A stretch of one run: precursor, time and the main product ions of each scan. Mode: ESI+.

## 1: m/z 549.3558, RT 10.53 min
strong (>30%): 163.117 175.147 187.149 221.131 223.151 278.193 287.180 376.197 455.738 493.330

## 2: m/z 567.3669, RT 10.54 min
strong (>30%): 157.101 159.115 169.102 171.117 173.132 185.135 197.136 209.135 211.151 223.149

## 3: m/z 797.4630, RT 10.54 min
strong (>30%): 519.294
medium (5-30%): 520.300
weak (<5%): 335.255

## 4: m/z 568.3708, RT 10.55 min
strong (>30%): 157.099 159.115 169.101 171.116 173.131 185.129 197.133 199.148 211.149 223.154

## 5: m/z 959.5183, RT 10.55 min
strong (>30%): 681.346 681.371
medium (5-30%): 335.267 519.275 681.291 682.335 682.379 764.495 797.555 959.525

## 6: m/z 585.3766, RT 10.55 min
strong (>30%): 171.998 173.129 181.108 185.133 197.129 203.142 225.162 426.809 434.321 519.307

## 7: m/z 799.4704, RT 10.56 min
strong (>30%): 519.294 520.298
medium (5-30%): 521.300
weak (<5%): 335.258 336.262 519.340

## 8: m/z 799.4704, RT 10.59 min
strong (>30%): 519.296 520.296
medium (5-30%): 521.303 521.325
weak (<5%): 185.043 335.261 521.279

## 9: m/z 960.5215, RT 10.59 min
strong (>30%): 520.299 681.314 681.340 681.367 681.391 682.362
medium (5-30%): 283.248 312.304 378.269 405.139

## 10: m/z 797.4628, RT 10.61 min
strong (>30%): 519.295
medium (5-30%): 520.298
weak (<5%): 335.253 521.307

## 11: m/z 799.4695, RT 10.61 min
strong (>30%): 519.296 520.298
medium (5-30%): 521.292 521.308
weak (<5%): 335.261 336.263

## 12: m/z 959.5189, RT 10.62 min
strong (>30%): 681.355 682.352
medium (5-30%): 347.095 519.284 681.288 681.323 683.351 683.387 798.525
weak (<5%): 519.322

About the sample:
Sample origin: Zostera marina
Extract: surface-free whole leaf, methanol ASE
Material: leaf
Method: UPLC-QTOF DDA MS/MS, 1 uL injection
Project: Zostera 171106 CDWpeak 150-1200mz
Tags: seagrass
